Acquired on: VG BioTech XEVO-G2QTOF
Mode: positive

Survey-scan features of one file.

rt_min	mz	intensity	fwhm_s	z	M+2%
10.93	241.213	2.4e2	5	-	-
10.93	235.209	2.3e2	3	-	-
10.93	509.407	2.2e2	8	-	-
10.93	570.472	1.9e2	5	-	-
10.93	95.084	1.9e2	15	-	-
10.93	466.418	1.7e2	4	-	-
10.93	228.203	1.4e2	5	-	-
10.93	394.363	1.1e2	4	-	-
10.94	352.321	5.1e2	3	-	-
10.94	421.354	4.1e2	8	-	-
10.94	570.457	2.4e2	13	-	-
10.94	503.349	2.4e2	5	-	-
10.94	97.101	2.1e2	3	-	-
10.94	269.247	2.0e2	11	-	-
10.94	443.217	2.0e2	4	-	-
10.94	127.111	1.9e2	4	-	-
10.94	199.169	1.8e2	5	-	-
10.94	158.120	1.7e2	6	-	-
10.94	518.367	1.7e2	6	-	-
10.94	139.111	1.2e2	11	-	-
10.95	111.114	2.0e2	9	-	-
10.95	723.453	1.5e2	12	-	-
10.95	702.540	1.3e2	4	-	-
10.96	547.366	5.0e2	6	-	-
10.96	459.303	3.9e2	7	-	-
10.96	482.404	3.7e2	5	-	-
10.96	466.400	2.6e2	8	-	-
10.96	137.133	2.1e2	7	-	-
10.96	237.225	1.7e2	6	-	-
10.96	679.431	1.6e2	4	-	-
10.96	767.501	1.6e2	7	-	-
10.96	210.123	1.6e2	5	-	-
10.96	145.098	1.5e2	9	-	-
10.96	225.221	1.3e2	2	-	-
10.96	81.070	1.2e2	4	-	-
10.96	251.180	1.2e2	5	-	-
10.97	153.125	4.6e2	3	-	-
10.97	100.075	3.9e2	26	-	-
10.97	240.161	3.2e2	8	-	-
10.97	378.329	2.4e2	10	-	-
10.97	227.197	2.1e2	11	-	-
10.97	239.146	1.5e2	10	-	-
10.97	255.204	1.3e2	12	-	-
10.97	141.092	1.2e2	7	-	-
10.98	547.352	3.0e2	4	-	-
10.98	526.442	2.2e2	11	-	-
10.98	285.276	2.1e2	9	-	-
10.98	282.245	1.9e2	8	-	-
10.98	121.067	1.3e2	5	-	-
10.98	723.488	1.3e2	7	-	-
10.98	89.506	1.2e2	12	-	-
11.00	279.235	4.9e2	9	-	-
11.00	104.106	2.7e2	14	-	-
11.00	177.054	1.6e2	11	-	-
11.00	384.345	1.3e2	7	-	-
11.00	327.228	1.1e2	9	-	-
11.00	241.250	1.1e2	8	-	-
11.00	313.238	1.1e2	6	-	-
11.04	565.150	3.1e2	9	-	-
11.04	237.221	1.5e2	6	-	-
11.04	353.205	1.3e2	12	-	-
11.04	100.079	1.2e2	10	-	-
11.05	608.267	4.9e2	2	-	-
11.05	563.192	3.3e2	2	-	-
11.05	293.214	2.8e2	6	-	-
11.05	353.215	2.1e2	7	-	-
11.05	371.247	1.8e2	5	-	-
11.05	309.204	1.6e2	7	-	-
11.05	311.294	1.4e2	12	-	-
11.05	279.165	1.3e2	11	-	-
11.06	611.322	3.5e2	9	-	-
11.06	295.224	3.2e2	7	-	-
11.06	625.263	3.1e2	5	-	-
11.06	121.064	3.0e2	8	-	-
11.06	268.278	2.5e2	7	-	-
11.06	182.988	1.4e2	8	-	-
11.06	103.953	1.2e2	6	-	-
11.06	204.134	1.2e2	9	-	-
11.06	220.116	1.1e2	5	-	-
11.08	268.081	2.5e2	13	-	-
11.08	349.177	2.0e2	9	-	-
11.08	102.075	1.8e2	4	-	-
11.08	653.295	1.3e2	6	-	-
11.08	184.989	1.2e2	9	-	-
11.10	265.255	3.0e2	3	-	-
11.10	279.095	2.3e2	18	-	-
11.10	112.087	1.8e2	12	-	-
11.10	185.152	1.1e2	10	-	-
11.11	187.126	3.2e2	13	-	-
11.11	241.179	2.0e2	6	-	-
11.11	377.224	1.5e2	3	-	-
11.11	212.127	1.4e2	12	-	-
11.11	653.275	1.1e2	6	-	-
11.12	207.157	3.6e2	7	-	-
11.12	142.098	2.9e2	9	-	-
11.12	283.223	2.4e2	5	-	-
11.12	153.127	2.2e2	15	-	-
11.12	197.152	1.1e2	12	-	-
11.13	200.165	4.2e2	9	-	-
11.13	235.187	2.9e2	7	-	-
11.13	236.142	2.4e2	16	-	-
11.13	297.238	2.2e2	4	-	-
11.13	233.083	1.5e2	8	-	-
11.13	293.205	1.3e2	5	-	-
11.13	182.983	1.2e2	6	-	-
11.13	503.329	1.2e2	8	-	-
11.13	181.120	1.2e2	11	-	-
11.17	279.091	2.6e2	7	-	-
11.17	254.159	2.3e2	6	-	-
11.17	241.166	1.3e2	6	-	-
11.18	595.278	5.1e2	7	-	-
11.18	226.175	3.6e2	7	-	-
11.18	281.243	2.9e2	13	-	-
11.18	391.286	2.5e2	5	-	-
11.18	242.284	1.2e2	15	-	-
11.20	561.383	2.1e2	3	-	-
11.21	251.180	2.7e2	8	-	-
11.21	114.089	1.5e2	5	-	-
11.21	363.147	1.3e2	6	-	-
11.21	496.421	1.2e2	5	-	-
11.21	311.224	1.1e2	9	-	-
11.22	499.101	2.3e2	3	-	-
11.22	517.345	1.4e2	5	-	-
11.23	254.151	2.9e2	18	-	-
11.23	207.160	2.6e2	17	-	-
11.23	184.983	2.5e2	8	-	-
11.23	158.155	1.9e2	24	-	-
11.23	267.269	1.7e2	11	-	-
11.23	140.997	1.1e2	10	-	-
11.24	245.115	4.2e2	20	-	-
11.24	235.179	3.4e2	12	-	-
11.24	102.090	2.2e2	5	-	-
11.24	566.147	1.9e2	8	-	-
11.24	501.104	1.7e2	7	-	-
11.24	343.226	1.5e2	6	-	-
11.24	151.096	1.5e2	8	-	-
11.24	233.083	1.2e2	6	-	-
11.25	158.119	4.0e2	15	-	-
11.25	339.351	3.4e2	5	-	-
11.25	112.086	3.1e2	17	-	-
11.25	198.149	2.1e2	34	-	-
11.25	130.122	1.4e2	24	-	-
11.25	737.486	1.2e2	10	-	-
11.27	231.098	2.0e2	11	-	-
11.27	309.206	1.4e2	7	-	-
11.27	145.097	1.2e2	9	-	-
11.30	191.960	2.1e2	23	-	-
11.30	415.196	1.4e2	8	-	-
11.30	409.164	1.2e2	7	-	-
11.32	170.095	2.5e2	17	-	-
11.32	503.339	2.0e2	7	-	-
11.32	121.068	1.9e2	6	-	-
11.32	129.110	1.4e2	10	-	-
11.32	427.169	1.3e2	6	-	-
11.32	251.193	1.2e2	9	-	-
11.33	130.159	3.8e2	13	-	-
11.33	236.962	1.6e2	9	-	-
11.34	349.173	3.4e2	9	-	-
11.34	351.192	2.8e2	8	-	-
11.34	525.230	1.9e2	10	1	-
11.34	381.163	1.2e2	9	-	-
11.37	240.163	4.8e2	8	-	-
11.37	200.164	3.0e2	18	-	-
11.37	367.187	2.0e2	10	-	-
11.37	136.021	1.4e2	7	-	-
11.38	245.119	3.0e2	18	-	-
11.38	170.097	2.0e2	6	-	-
11.38	351.199	2.0e2	13	-	-
11.38	234.960	2.0e2	10	-	-
11.39	295.225	1.1e2	7	-	-
11.40	631.119	2.6e2	6	1	-
11.40	335.198	2.6e2	11	1	-
11.40	236.143	2.4e2	10	-	-
11.44	610.182	2.0e2	8	-	-
11.45	556.325	2.1e2	8	-	-
11.46	146.982	3.4e2	7	-	-
11.46	70.065	1.6e2	7	-	-
11.46	567.155	1.1e2	7	-	-
11.48	284.296	4.8e2	7	-	-
11.48	153.125	1.2e2	8	-	-
11.49	430.249	4.2e2	7	-	-
11.49	523.845	3.3e2	7	2	-
11.49	235.180	2.1e2	12	-	-
11.49	513.293	1.5e2	7	-	-
11.49	409.172	1.5e2	6	-	-
11.51	490.290	4.6e2	7	2	-
11.51	512.804	3.6e2	10	2	-
11.51	545.864	1.3e2	12	-	-
11.52	534.316	4.4e2	10	-	-
11.52	289.139	4.3e2	13	-	-
11.52	245.109	3.0e2	12	-	-
11.52	700.562	2.7e2	6	-	-
11.52	468.274	2.4e2	8	1	-
11.52	854.585	2.3e2	14	-	-
11.52	832.622	1.5e2	9	-	-
11.52	986.629	1.4e2	7	-	-
11.52	277.107	1.3e2	8	-	-
11.56	634.440	5.0e2	6	-	-
11.56	723.488	4.0e2	7	1	-
11.56	171.152	3.7e2	6	-	-
11.56	744.581	2.8e2	6	1	-
11.56	546.379	2.7e2	10	-	-
11.56	811.544	2.5e2	8	-	-
11.56	855.562	2.3e2	10	-	-
11.56	591.395	1.8e2	5	-	-
11.56	832.638	1.7e2	11	-	-
11.56	88.074	1.6e2	6	-	-
11.56	876.661	1.5e2	9	-	-
11.56	365.180	1.5e2	8	-	-
11.56	199.178	1.4e2	7	-	-
11.56	383.185	1.4e2	16	-	-
11.56	122.924	1.2e2	5	-	-
11.57	656.531	4.2e2	6	1	-
11.57	502.351	2.9e2	4	-	-
11.57	136.021	2.4e2	12	-	-
11.57	635.431	1.9e2	10	-	-
11.57	591.424	1.3e2	4	-	-
11.57	184.986	1.3e2	3	-	-
11.57	812.537	1.3e2	9	-	-
11.59	568.476	4.1e2	4	-	-
11.59	788.610	2.2e2	10	1	-
11.59	143.128	1.7e2	11	-	-
11.59	534.825	1.5e2	10	-	-
11.59	321.139	1.3e2	9	-	-
11.59	279.239	1.1e2	10	-	-
11.60	240.156	3.7e2	10	-	-
11.61	722.478	2.6e2	11	-	-
11.61	612.490	1.7e2	6	-	-
11.61	547.383	1.5e2	7	-	-
11.61	464.434	1.4e2	4	-	-
11.61	436.405	1.1e2	4	-	-
11.61	189.957	1.1e2	4	-	-
11.62	458.328	3.2e2	4	-	-
11.62	365.172	2.6e2	8	-	-
11.62	235.175	1.8e2	4	-	-
11.62	767.523	1.7e2	4	-	-
11.62	234.966	1.6e2	18	-	-
11.62	986.643	1.6e2	6	-	-
11.62	525.449	1.3e2	4	-	-
11.63	490.798	2.8e2	9	-	-
11.63	132.137	2.6e2	2	-	-
11.63	590.407	2.3e2	5	-	-
11.63	458.336	1.8e2	5	-	-
11.63	613.511	1.3e2	7	-	-
11.63	103.955	1.2e2	13	-	-
11.63	275.127	1.9e2	3	-	-
11.63	198.146	1.7e2	4	-	-
11.63	468.282	1.5e2	6	-	-
11.63	88.078	1.4e2	7	-	-
11.64	335.199	5.2e2	6	-	-
11.64	143.124	2.3e2	6	-	-
11.64	170.098	2.3e2	6	-	-
11.64	399.211	1.5e2	3	-	-
11.64	985.625	1.3e2	7	-	-
11.65	897.595	3.5e2	4	-	-
11.65	338.340	3.1e2	10	-	-
11.65	591.410	1.7e2	5	-	-
11.65	513.298	1.5e2	5	-	-
11.65	419.377	1.4e2	5	-	-
11.65	273.110	1.4e2	13	-	-
11.67	225.168	5.4e2	9	-	-
11.67	289.143	5.2e2	6	-	-
11.67	399.191	3.2e2	6	-	-
11.67	100.075	2.0e2	16	-	-
11.67	281.291	1.8e2	8	-	-
11.67	612.502	1.6e2	5	-	-
11.67	149.025	1.5e2	9	-	-
11.67	142.099	1.4e2	5	-	-
11.67	529.345	1.2e2	6	-	-
11.70	158.116	3.6e2	15	-	-
11.70	565.153	3.4e2	4	1	-
11.70	413.177	2.5e2	7	-	-
11.70	397.178	1.2e2	7	-	-
11.71	365.167	3.0e2	5	-	-
11.71	367.181	2.8e2	8	-	-
11.71	381.165	2.6e2	8	-	-
11.71	184.987	1.9e2	5	-	-
11.71	102.074	1.7e2	30	-	-
11.71	459.269	1.3e2	5	-	-
11.71	422.307	1.2e2	10	-	-
11.72	351.196	4.1e2	8	-	-
11.72	254.152	3.6e2	10	-	-
11.72	202.181	2.7e2	21	-	-
11.72	111.020	2.2e2	8	-	-
11.72	246.119	1.5e2	5	-	-
11.72	409.170	1.3e2	6	-	-
11.72	222.852	1.3e2	8	-	-
11.72	637.420	2.7e2	5	1	-
11.72	130.163	1.9e2	2	-	-
11.72	130.124	1.3e2	6	-	-
11.73	349.172	3.9e2	4	-	-
11.73	353.210	3.6e2	3	-	-
11.73	365.175	3.5e2	12	-	-
11.73	231.100	3.2e2	8	-	-
11.73	363.152	3.1e2	9	-	-
11.73	122.924	2.0e2	14	-	-
11.73	139.912	1.4e2	4	-	-
11.73	277.102	1.2e2	4	-	-
11.74	335.195	4.4e2	7	-	-
11.74	240.160	4.0e2	10	-	-
11.74	337.220	1.6e2	2	-	-
11.74	275.130	1.5e2	3	-	-
11.75	419.321	4.9e2	7	-	-
11.75	335.203	4.0e2	6	-	-
11.75	236.143	3.2e2	12	-	-
11.75	138.091	1.4e2	5	-	-
11.75	189.957	1.2e2	9	-	-
11.76	170.094	3.2e2	4	-	-
11.76	354.403	2.6e2	8	-	-
11.76	200.165	2.4e2	12	-	-
11.76	140.108	1.2e2	12	-	-
11.77	149.024	1.6e2	7	-	-
11.77	428.995	1.3e2	7	-	-
11.78	233.083	1.9e2	5	-	-
11.79	182.189	2.2e2	8	-	-
11.79	415.186	1.8e2	8	-	-
11.79	383.184	1.4e2	5	-	-
11.79	86.078	1.2e2	13	-	-
11.80	289.146	4.4e2	6	-	-
11.80	441.258	1.9e2	8	-	-
11.80	347.176	1.8e2	12	-	-
11.80	251.186	1.6e2	8	-	-
11.80	433.329	1.4e2	6	-	-
11.80	415.192	1.4e2	5	-	-
11.83	226.178	3.9e2	9	-	-
11.83	233.077	3.0e2	25	-	-
11.83	353.209	2.4e2	11	-	-
11.83	170.092	2.2e2	6	-	-
11.83	429.239	2.0e2	7	-	-
11.83	425.160	1.6e2	8	-	-
11.83	71.061	1.2e2	5	-	-
11.84	367.188	4.7e2	12	-	-
11.84	275.125	2.5e2	5	-	-
11.84	347.186	2.2e2	8	-	-
11.84	337.213	1.7e2	5	-	-
11.84	143.124	1.6e2	8	-	-
11.84	277.108	1.5e2	5	-	-
11.85	191.960	1.4e2	4	-	-
11.85	431.185	1.3e2	6	-	-
11.85	130.122	1.2e2	7	-	-
11.86	136.021	1.9e2	16	-	-
11.87	245.120	3.4e2	4	-	-
11.87	363.147	2.3e2	8	-	-
11.87	516.355	1.4e2	3	-	-
11.87	153.127	1.3e2	8	-	-
11.88	226.175	2.5e2	6	-	-
11.88	235.187	1.6e2	6	-	-
11.88	279.095	1.6e2	13	-	-
11.90	537.872	4.1e2	3	2	-
11.90	482.296	2.3e2	7	-	-
11.90	548.343	2.3e2	9	-	-
11.90	1013.697	2.0e2	3	-	-
11.90	191.964	1.8e2	6	-	-
11.90	1058.703	1.2e2	3	-	-
11.91	233.082	1.8e2	6	-	-
11.92	351.190	4.0e2	16	-	-
11.92	925.648	3.4e2	6	-	-
11.92	548.325	3.1e2	10	2	-
11.92	926.629	2.9e2	5	-	-
11.92	1013.658	2.5e2	6	-	-
11.92	100.078	2.5e2	8	-	-
11.92	226.183	2.4e2	2	-	-
11.93	793.553	5.1e2	6	-	-
11.93	121.065	5.0e2	9	-	-
11.93	925.614	4.0e2	6	-	-
11.93	236.961	2.6e2	22	-	-
11.93	413.179	1.8e2	11	-	-
11.93	772.624	1.6e2	6	-	-
11.93	570.837	1.3e2	8	2	-
11.93	334.049	1.3e2	5	-	-
11.93	353.191	1.3e2	6	-	-
11.93	816.638	1.3e2	10	-	-
11.93	129.065	1.2e2	14	-	-
11.94	515.856	3.4e2	9	-	-
11.94	882.614	3.1e2	7	-	-
11.94	969.630	2.6e2	10	-	-
11.94	494.333	2.0e2	5	-	-
11.94	969.675	1.6e2	9	-	-
11.94	191.958	1.6e2	6	-	-
11.94	139.913	1.6e2	6	-	-
11.94	347.178	1.5e2	11	-	-
11.94	337.217	1.1e2	9	-	-
11.97	349.171	4.5e2	7	-	-
11.97	705.504	3.8e2	11	-	-
11.97	515.847	1.7e2	9	-	-
11.97	525.222	1.7e2	7	-	-
11.97	482.795	1.6e2	7	-	-
11.97	1013.676	1.5e2	6	-	-
11.97	130.119	1.3e2	4	-	-
11.98	750.522	4.1e2	5	-	-
11.98	187.127	3.4e2	9	-	-
11.98	111.020	2.6e2	4	-	-
11.98	684.561	2.6e2	2	-	-
11.98	363.154	2.5e2	8	-	-
11.98	794.559	2.4e2	5	-	-
11.98	354.407	2.3e2	13	-	-
11.98	728.566	1.2e2	8	-	-
11.99	925.629	4.1e2	11	-	-
11.99	236.965	3.2e2	4	-	-
11.99	882.581	2.1e2	7	-	-
